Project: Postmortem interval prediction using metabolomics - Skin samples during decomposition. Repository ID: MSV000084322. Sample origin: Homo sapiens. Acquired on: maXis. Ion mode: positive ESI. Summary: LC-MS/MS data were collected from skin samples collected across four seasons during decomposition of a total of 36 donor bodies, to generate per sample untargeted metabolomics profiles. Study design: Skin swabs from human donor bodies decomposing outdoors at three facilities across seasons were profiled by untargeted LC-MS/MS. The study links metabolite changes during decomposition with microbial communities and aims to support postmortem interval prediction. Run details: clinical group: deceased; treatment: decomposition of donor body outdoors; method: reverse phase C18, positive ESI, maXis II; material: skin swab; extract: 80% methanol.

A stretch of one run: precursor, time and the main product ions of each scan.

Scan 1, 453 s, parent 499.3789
497.361 (999), 499.385 (983), 381.269 (245), 189.160 (237), 379.320 (230), 262.122 (222), 355.244 (196), 189.111 (193), 195.027 (193), 461.296 (172), 497.194 (170), 496.401 (164), 176.092 (159), 391.406 (159), 437.299 (159), 191.173 (156), 233.080 (156), 139.113 (154)

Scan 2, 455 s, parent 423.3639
423.365 (999), 175.144 (318), 161.131 (308), 405.350 (291), 229.210 (258), 203.180 (206), 327.268 (190), 284.166 (184), 173.138 (175), 269.239 (173), 187.141 (169), 285.232 (169), 107.081 (159), 213.133 (159), 421.324 (155), 406.326 (151), 122.105 (140), 163.072 (134)

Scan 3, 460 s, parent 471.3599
471.361 (999), 261.112 (149), 454.319 (105), 453.341 (94), 469.329 (94), 259.174 (93), 455.363 (82), 195.118 (74), 203.170 (63), 425.350 (63), 173.139 (62), 195.060 (61), 219.133 (60), 383.264 (56), 289.185 (54), 411.330 (54), 160.116 (52), 127.105 (50)

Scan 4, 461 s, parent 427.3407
427.336 (999), 411.325 (76), 408.361 (67), 135.120 (59), 191.177 (57), 407.318 (57), 133.078 (56), 425.398 (51), 149.132 (51), 213.087 (50), 343.274 (48), 412.350 (42), 199.165 (40), 272.197 (39), 122.105 (38), 389.207 (38), 425.264 (38), 169.101 (35)

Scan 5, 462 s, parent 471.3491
471.356 (999), 211.125 (241), 95.088 (214), 149.097 (209), 453.309 (207), 253.155 (201), 469.323 (186), 191.164 (183), 469.468 (180), 290.173 (170), 99.083 (167), 268.165 (160), 124.128 (157), 411.329 (157), 438.352 (152), 270.236 (149), 123.119 (146), 173.145 (144)

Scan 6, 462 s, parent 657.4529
657.446 (999), 261.107 (221), 655.441 (185), 655.353 (141), 655.410 (136), 449.315 (132), 416.210 (130), 644.485 (107), 283.173 (106), 339.230 (100), 452.206 (100), 306.180 (98), 401.222 (97), 188.125 (95), 293.209 (94), 287.126 (92), 598.374 (91), 227.185 (89)

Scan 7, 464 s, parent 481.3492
481.349 (999), 479.296 (50), 439.280 (42), 462.249 (40), 479.332 (38), 439.317 (35), 107.082 (35), 462.373 (31), 153.079 (29), 325.288 (29), 441.314 (28), 245.155 (27), 443.347 (27), 182.117 (27), 189.113 (27), 176.137 (26), 377.272 (25), 437.315 (25)

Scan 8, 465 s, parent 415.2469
415.246 (999), 309.271 (207), 413.327 (143), 192.197 (93), 413.291 (89), 97.067 (81), 241.147 (80), 163.145 (78), 373.137 (71), 399.327 (70), 163.079 (67), 413.376 (67), 265.265 (59), 310.292 (58), 395.353 (58), 145.103 (56), 277.284 (55), 289.248 (54)

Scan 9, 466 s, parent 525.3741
523.356 (999), 523.259 (121), 251.058 (87), 371.239 (82), 211.088 (76), 397.280 (76), 225.152 (75), 263.049 (75), 426.337 (69), 509.378 (69), 267.137 (68), 267.099 (66), 277.155 (66), 338.109 (66), 278.185 (63), 491.373 (63), 252.133 (62), 277.218 (61)

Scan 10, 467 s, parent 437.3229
437.326 (999), 311.264 (248), 417.336 (200), 324.276 (179), 435.361 (162), 335.287 (155), 191.178 (148), 390.115 (148), 435.258 (131), 345.313 (126), 111.120 (119), 191.135 (114), 259.132 (114), 195.123 (112), 403.392 (105), 242.177 (102), 204.177 (100), 264.170 (100)

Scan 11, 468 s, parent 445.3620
445.362 (999), 443.323 (989), 443.395 (315), 427.353 (306), 339.308 (270), 233.082 (234), 255.176 (214), 443.257 (205), 287.195 (193), 247.226 (185), 311.244 (178), 161.104 (173), 426.373 (173), 165.076 (169), 409.348 (169), 187.108 (166), 380.355 (166), 135.106 (164)

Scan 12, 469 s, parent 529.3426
251.055 (999), 269.063 (740), 325.132 (740), 381.171 (445), 527.400 (350), 381.199 (310), 223.066 (287), 455.233 (256), 270.068 (241), 171.106 (197), 223.037 (197), 227.069 (194), 227.142 (179), 296.083 (179), 455.280 (179), 195.052 (171), 177.055 (168), 247.213 (166)

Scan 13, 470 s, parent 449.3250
449.329 (999), 241.189 (239), 161.117 (210), 447.337 (190), 429.375 (188), 447.306 (185), 207.129 (180), 431.335 (175), 413.341 (173), 309.188 (171), 245.192 (166), 447.395 (163), 275.201 (149), 165.134 (144), 191.140 (144), 393.238 (144), 176.154 (139), 413.314 (134)

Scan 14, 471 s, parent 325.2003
325.199 (999), 265.254 (58), 239.219 (41), 251.200 (41), 137.138 (39), 167.147 (38), 205.148 (38), 186.225 (34), 307.199 (30), 130.099 (29), 323.280 (29), 241.201 (28), 248.245 (27), 323.168 (19), 309.280 (15), 171.132 (11)

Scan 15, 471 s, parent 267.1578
267.155 (999), 250.146 (63), 265.145 (62), 251.142 (60), 163.146 (53), 165.143 (50), 115.100 (48), 265.240 (43), 249.096 (35)

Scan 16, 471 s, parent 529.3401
325.127 (999), 251.046 (487), 455.265 (420), 269.056 (378), 509.373 (369), 227.123 (338), 353.167 (289), 339.292 (268), 509.265 (253), 123.111 (222), 527.359 (219), 413.255 (216), 240.065 (201), 252.060 (201), 109.068 (195), 172.113 (189), 197.086 (186), 269.013 (180)

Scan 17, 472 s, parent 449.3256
449.328 (999), 447.307 (208), 262.248 (177), 212.165 (175), 177.128 (168), 447.362 (162), 173.133 (156), 349.304 (131), 212.047 (104), 280.266 (104), 133.103 (100), 215.176 (87), 233.099 (85), 392.346 (85), 304.231 (83), 253.104 (79), 429.323 (69), 431.358 (60)

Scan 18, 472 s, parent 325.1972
325.199 (999), 265.231 (110), 91.053 (72), 124.085 (66), 259.081 (57), 233.041 (54), 248.170 (50), 199.071 (37)

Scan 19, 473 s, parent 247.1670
124.084 (999), 125.063 (380), 143.101 (210), 165.121 (210), 190.114 (146), 206.126 (121), 126.127 (53)

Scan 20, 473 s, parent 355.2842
355.280 (999), 331.289 (163), 200.150 (120), 145.107 (115), 353.269 (115), 271.250 (94), 313.279 (89), 173.123 (80), 332.307 (80), 254.138 (71), 313.254 (68), 231.179 (54), 115.971 (43)

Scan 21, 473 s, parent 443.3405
441.354 (999), 187.146 (990), 96.088 (838), 177.162 (749), 189.170 (714), 424.390 (714), 426.339 (714), 427.362 (704), 210.101 (651), 441.318 (651), 241.162 (571), 218.194 (544), 427.334 (544), 255.007 (535), 425.394 (535), 143.098 (517), 273.150 (517), 243.854 (508)

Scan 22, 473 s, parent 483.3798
483.373 (999), 481.351 (328), 137.129 (183), 95.085 (180), 283.211 (180), 193.196 (172), 283.163 (169), 341.199 (169), 417.259 (161), 221.153 (158), 145.082 (150), 191.107 (150), 401.316 (147), 218.206 (139), 189.060 (130), 187.009 (128), 265.203 (128), 481.426 (128)

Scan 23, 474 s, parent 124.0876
124.087 (999)

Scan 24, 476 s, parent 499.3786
497.374 (999), 497.341 (802), 188.153 (625), 293.171 (591), 303.186 (559), 465.345 (545), 139.105 (539), 439.296 (519), 217.153 (506), 497.309 (460), 283.270 (441), 141.087 (434), 128.079 (427), 99.048 (408), 298.268 (381), 321.292 (375), 389.112 (362), 497.229 (362)

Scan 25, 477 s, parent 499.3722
499.376 (999), 497.396 (95), 497.344 (90), 191.088 (67), 112.079 (61), 321.252 (59), 399.291 (54), 135.109 (51), 277.221 (44), 294.172 (44), 346.225 (44), 457.326 (42), 191.106 (37), 293.171 (37), 461.392 (36), 321.278 (35), 199.062 (35), 215.152 (34)

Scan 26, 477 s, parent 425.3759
123.119 (999), 187.145 (973), 105.068 (869), 175.145 (851), 109.101 (808), 131.083 (773), 203.181 (721), 173.079 (660), 407.359 (643), 180.967 (617), 259.196 (608), 255.189 (600), 331.273 (600), 162.138 (573), 255.207 (565), 367.146 (547), 201.163 (539), 191.188 (521)

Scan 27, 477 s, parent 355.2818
331.311 (999), 332.304 (585), 132.096 (394), 118.075 (387), 331.244 (387), 335.324 (353), 109.094 (347), 121.094 (347), 313.284 (319), 279.264 (313), 157.104 (292), 330.249 (190), 211.240 (184), 143.080 (177), 350.317 (129)

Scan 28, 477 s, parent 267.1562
267.157 (999), 249.135 (57)

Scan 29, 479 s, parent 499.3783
499.377 (999), 497.368 (126), 115.076 (72), 164.081 (69), 497.305 (66), 296.110 (52), 341.300 (51), 376.094 (51), 212.029 (50), 105.032 (49), 111.047 (46), 165.018 (46), 355.259 (45), 382.250 (45), 423.284 (45), 258.037 (44), 321.257 (44), 280.227 (41)

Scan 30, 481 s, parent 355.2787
355.278 (999), 155.098 (252), 335.338 (232), 332.312 (225), 99.067 (221), 132.050 (194), 314.272 (194), 331.294 (174), 280.241 (163), 313.278 (159), 258.216 (139), 353.320 (120), 299.245 (112), 353.248 (108), 351.354 (101), 182.991 (74), 332.388 (58), 331.334 (50)

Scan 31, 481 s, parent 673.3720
673.369 (999), 407.204 (231), 175.133 (157), 233.173 (135), 408.198 (103), 563.307 (88), 671.463 (88), 379.215 (83), 133.088 (82), 265.094 (78), 516.151 (78), 670.868 (77), 544.236 (76), 573.322 (70), 259.068 (69), 505.315 (69), 117.061 (67), 277.078 (67)

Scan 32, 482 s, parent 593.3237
593.315 (999), 591.397 (420), 113.092 (371), 177.083 (293), 551.144 (267), 159.109 (264), 155.116 (245), 169.110 (241), 287.219 (219), 559.486 (212), 167.175 (208), 141.091 (197), 299.161 (197), 591.524 (193), 591.323 (189), 313.263 (182), 291.185 (178), 577.479 (171)

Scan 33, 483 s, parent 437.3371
437.338 (999), 325.281 (49), 177.155 (48), 397.018 (43), 95.087 (38), 390.285 (36), 149.062 (35), 299.219 (34), 179.148 (33), 157.103 (32), 187.149 (32), 207.150 (32), 306.279 (32), 240.162 (31), 271.209 (31), 253.163 (31), 281.168 (30), 220.181 (29)

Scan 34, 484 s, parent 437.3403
437.337 (999), 219.180 (32), 171.053 (29), 421.384 (27), 289.138 (27), 273.181 (26), 177.117 (25), 187.091 (25), 215.139 (24), 187.151 (24), 299.242 (24), 265.192 (23), 307.235 (23), 227.100 (23), 229.133 (23), 343.255 (23), 214.165 (23), 311.315 (22)

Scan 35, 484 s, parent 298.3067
298.306 (999), 186.217 (229), 133.097 (186), 184.095 (157), 261.259 (153), 161.139 (147), 262.239 (118), 125.096 (104), 93.069 (75)

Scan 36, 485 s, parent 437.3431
437.342 (999), 255.217 (77), 173.139 (47), 119.085 (46), 219.217 (44), 419.356 (42), 199.101 (41), 163.107 (40), 435.254 (40), 157.090 (40), 402.314 (40), 421.346 (38), 191.166 (35), 325.203 (35), 189.160 (35), 213.155 (34), 285.208 (34), 227.108 (33)

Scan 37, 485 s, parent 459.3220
459.327 (999), 457.363 (285), 439.357 (193), 457.295 (171), 135.120 (94), 261.117 (81), 405.290 (77), 177.161 (73), 179.098 (66), 288.233 (65), 243.215 (64), 105.065 (63), 411.347 (62), 147.122 (59), 183.120 (58), 195.095 (58), 412.303 (55), 137.135 (54)

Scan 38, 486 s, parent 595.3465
593.349 (999), 577.457 (832), 592.382 (832), 199.156 (766), 579.343 (755), 199.132 (744), 399.313 (744), 207.099 (633), 421.359 (622), 357.290 (599), 109.108 (588), 123.074 (588), 464.256 (588), 171.126 (544), 423.336 (544), 262.250 (533), 422.265 (533), 275.203 (511)

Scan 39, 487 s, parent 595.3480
593.415 (999), 593.590 (518), 275.108 (423), 189.108 (384), 87.036 (378), 341.228 (358), 175.134 (333), 205.156 (326), 303.211 (326), 174.118 (314), 443.357 (307), 558.486 (307), 421.354 (301), 466.323 (295), 114.094 (282), 177.108 (282), 292.169 (282), 393.269 (282)

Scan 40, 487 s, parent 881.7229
441.371 (999), 442.377 (396), 443.378 (102), 878.573 (32), 443.330 (32), 401.343 (31), 878.602 (29), 288.235 (26), 287.220 (26), 879.623 (24), 303.227 (24), 231.174 (22), 442.221 (21), 125.136 (20), 203.144 (20), 460.359 (20)

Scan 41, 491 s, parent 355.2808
355.285 (999), 331.306 (248), 155.184 (174), 127.089 (150), 245.193 (150), 301.268 (150), 81.068 (142), 261.225 (120), 143.098 (103), 336.320 (98), 227.150 (90), 309.311 (90), 337.351 (38)

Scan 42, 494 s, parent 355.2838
355.285 (999), 331.291 (320), 332.253 (184), 332.295 (151), 145.081 (140), 314.301 (140), 235.245 (128), 331.215 (125), 335.276 (105), 230.127 (102), 272.116 (87), 313.307 (84), 334.916 (70), 338.829 (55), 247.777 (50)

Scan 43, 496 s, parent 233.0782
233.077 (999), 173.137 (64), 212.747 (58)

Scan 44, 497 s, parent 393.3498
393.349 (999), 187.154 (234), 309.247 (205), 295.253 (196), 157.080 (192), 107.086 (141), 182.114 (136), 150.135 (134), 95.083 (132), 145.083 (130), 225.162 (119), 213.166 (113), 133.104 (109), 105.077 (104), 142.085 (96), 269.224 (96), 211.149 (94), 241.185 (89)

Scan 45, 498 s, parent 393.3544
139.148 (999), 185.131 (444), 123.123 (431), 113.141 (369), 227.189 (338), 140.155 (320), 96.087 (315), 133.098 (293), 287.268 (275), 167.032 (271), 253.196 (271), 225.155 (267), 227.161 (267), 289.186 (262), 295.249 (258), 336.150 (258), 391.282 (249), 157.096 (244)

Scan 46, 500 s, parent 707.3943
117.095 (999), 365.139 (787), 175.134 (688), 233.174 (574), 135.096 (308), 157.110 (308), 705.498 (308), 101.094 (286), 99.083 (282), 366.133 (276), 505.262 (267), 211.168 (244), 473.346 (244), 291.212 (241), 245.193 (238), 407.287 (232), 176.115 (228), 704.554 (228)

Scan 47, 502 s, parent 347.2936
347.298 (999), 107.087 (134), 208.174 (100), 276.757 (48)

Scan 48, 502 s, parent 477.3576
477.355 (999), 475.349 (136), 475.223 (69), 211.136 (68), 127.118 (67), 107.079 (60), 457.385 (60), 165.126 (59), 437.336 (57), 99.083 (54), 160.103 (54), 239.128 (54), 395.347 (53), 425.318 (51), 164.098 (50), 201.146 (48), 279.279 (46), 419.315 (46)

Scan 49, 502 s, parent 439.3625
439.359 (999), 437.342 (307), 421.351 (264), 95.091 (249), 233.195 (243), 421.329 (240), 153.079 (237), 423.362 (222), 409.307 (213), 163.150 (206), 107.080 (200), 95.050 (197), 95.078 (197), 192.149 (197), 383.256 (194), 422.312 (194), 227.192 (191), 293.224 (191)

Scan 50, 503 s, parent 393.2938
149.024 (999), 393.292 (981), 167.034 (521), 159.115 (202), 145.098 (182), 133.099 (152), 215.182 (139), 275.264 (127), 157.102 (124), 95.087 (121), 173.136 (112), 279.164 (110), 148.987 (104), 179.181 (78), 279.140 (68), 147.118 (67), 199.139 (67), 150.026 (66)

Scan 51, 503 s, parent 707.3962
707.400 (999), 337.103 (167), 651.345 (112), 705.418 (105), 365.140 (92), 333.041 (66), 366.138 (59), 287.025 (54), 575.286 (53), 483.359 (50), 577.262 (47), 505.268 (46), 477.199 (43), 503.194 (43), 117.090 (42), 233.173 (41), 577.297 (41), 449.197 (38)

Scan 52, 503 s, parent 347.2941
347.293 (999), 311.232 (160), 331.272 (137), 270.150 (50)

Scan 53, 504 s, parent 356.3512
356.347 (999), 338.329 (81), 125.088 (55), 101.093 (54), 315.333 (51), 223.198 (50), 159.099 (48), 125.118 (46), 165.171 (45), 170.156 (43), 223.057 (40), 113.099 (38), 254.244 (37), 181.200 (36), 141.160 (31)

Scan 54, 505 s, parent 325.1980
253.203 (999), 233.192 (922), 197.113 (827), 228.867 (692), 282.182 (634), 165.080 (327)

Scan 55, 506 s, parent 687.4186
297.021 (999), 315.032 (756), 427.155 (530), 613.353 (527), 483.211 (440), 251.018 (321), 294.999 (229), 371.110 (226), 225.017 (214), 223.031 (188), 175.136 (186), 221.005 (181), 428.151 (174), 483.157 (174), 557.250 (174), 248.996 (163), 225.047 (152), 179.037 (148)

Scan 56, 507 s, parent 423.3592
423.357 (999), 327.272 (598), 180.975 (281), 193.158 (272), 175.149 (261), 271.208 (221), 121.105 (214), 259.244 (214), 165.094 (199), 217.195 (197), 231.163 (193), 421.350 (191), 251.171 (176), 167.146 (174), 328.283 (161), 339.258 (150), 231.218 (146), 133.095 (141)

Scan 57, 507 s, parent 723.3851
723.395 (999), 667.326 (211), 611.272 (173), 721.508 (162), 721.424 (120), 555.165 (101), 499.139 (93), 187.110 (91), 591.280 (89), 500.103 (87), 491.176 (80), 347.144 (77), 444.068 (76), 481.126 (76), 115.081 (72), 197.157 (72), 338.102 (72), 517.275 (72)

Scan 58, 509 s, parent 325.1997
325.201 (999), 97.105 (130), 123.121 (128), 187.143 (113), 241.158 (103), 287.240 (101), 143.107 (82), 231.189 (78), 323.343 (74), 323.251 (68)

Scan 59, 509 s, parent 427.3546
409.337 (999), 411.349 (624), 229.183 (588), 407.361 (539), 412.360 (539), 226.175 (496), 177.124 (432), 287.282 (425), 273.243 (418), 187.105 (383), 407.324 (376), 231.142 (368), 172.126 (361), 191.146 (354), 409.368 (354), 235.237 (347), 385.006 (347), 203.181 (340)

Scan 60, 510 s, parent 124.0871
124.088 (999), 124.064 (166), 123.070 (43), 123.119 (43), 123.957 (35), 124.018 (25)

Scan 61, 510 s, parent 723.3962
723.392 (999), 593.286 (94), 668.353 (89), 721.416 (88), 125.070 (85), 667.329 (78), 321.153 (77), 481.133 (76), 409.139 (75), 397.254 (67), 720.490 (67), 499.138 (66), 227.121 (65), 719.524 (65), 721.531 (63), 612.285 (61), 332.243 (60), 193.189 (58)

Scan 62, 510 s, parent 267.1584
193.991 (999)

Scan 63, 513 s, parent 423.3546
423.354 (999), 245.227 (522), 240.163 (258), 245.196 (253), 127.150 (238), 177.108 (215), 407.369 (215), 180.994 (201), 177.166 (192), 421.357 (192), 133.097 (190), 405.306 (184), 219.178 (181), 237.036 (181), 97.089 (178), 198.980 (178), 225.167 (178), 125.136 (172)

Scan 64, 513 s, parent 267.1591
267.155 (999), 207.093 (149), 191.097 (120), 249.246 (91)

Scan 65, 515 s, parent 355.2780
267.233 (999), 353.345 (778), 311.319 (545), 222.053 (493), 321.206 (467), 196.197 (454), 296.095 (441), 353.271 (156)

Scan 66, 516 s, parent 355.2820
338.333 (999), 341.322 (894), 279.217 (631), 353.296 (613), 125.121 (263)

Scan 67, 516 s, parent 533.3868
531.383 (999), 531.334 (668), 119.088 (520), 247.163 (484), 416.278 (296), 517.386 (291), 350.252 (285), 225.196 (270), 531.424 (250), 229.143 (245), 338.336 (219), 518.329 (219), 219.144 (194), 403.326 (194), 309.260 (189), 282.266 (183), 325.192 (183), 167.069 (178)

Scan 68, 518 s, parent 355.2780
355.283 (999), 353.313 (621), 221.129 (166), 261.128 (159), 173.155 (155), 353.276 (148), 339.297 (131), 243.209 (85)

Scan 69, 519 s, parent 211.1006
149.058 (999), 150.043 (174), 149.017 (169), 211.100 (157), 105.022 (136), 151.842 (71), 187.954 (56)

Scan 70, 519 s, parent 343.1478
163.076 (999), 164.079 (359), 341.281 (294), 163.032 (242), 341.228 (226), 245.232 (222), 325.219 (222), 127.101 (218), 163.000 (218), 163.050 (173), 221.101 (173), 105.035 (161), 173.107 (161), 341.110 (161), 341.057 (157), 322.000 (137), 327.293 (105)

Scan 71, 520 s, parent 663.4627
495.264 (999), 327.078 (992), 607.382 (921), 551.330 (827), 439.205 (723), 439.179 (689), 384.130 (542), 383.135 (532), 552.292 (391), 328.080 (385), 495.217 (319), 405.246 (310), 315.281 (301), 495.183 (276), 552.333 (276), 661.443 (276), 607.324 (241), 384.157 (235)

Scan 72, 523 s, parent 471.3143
215.100 (999), 469.379 (724), 468.386 (649), 273.150 (582), 451.221 (524), 161.105 (491), 343.325 (441), 299.259 (425), 455.365 (425), 454.390 (383), 231.177 (366), 232.173 (350), 425.302 (341), 269.274 (316), 410.355 (300), 337.117 (283), 449.356 (258), 128.075 (233)

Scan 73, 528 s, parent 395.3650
139.110 (999), 393.333 (963), 157.098 (816), 167.119 (476), 253.164 (452), 145.068 (417), 215.176 (405), 121.095 (400), 242.200 (394), 189.169 (388), 184.121 (358), 105.069 (347), 95.089 (335), 145.096 (335), 267.174 (335), 289.283 (335), 141.050 (329), 251.232 (329)

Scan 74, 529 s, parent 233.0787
233.075 (999), 216.080 (87)
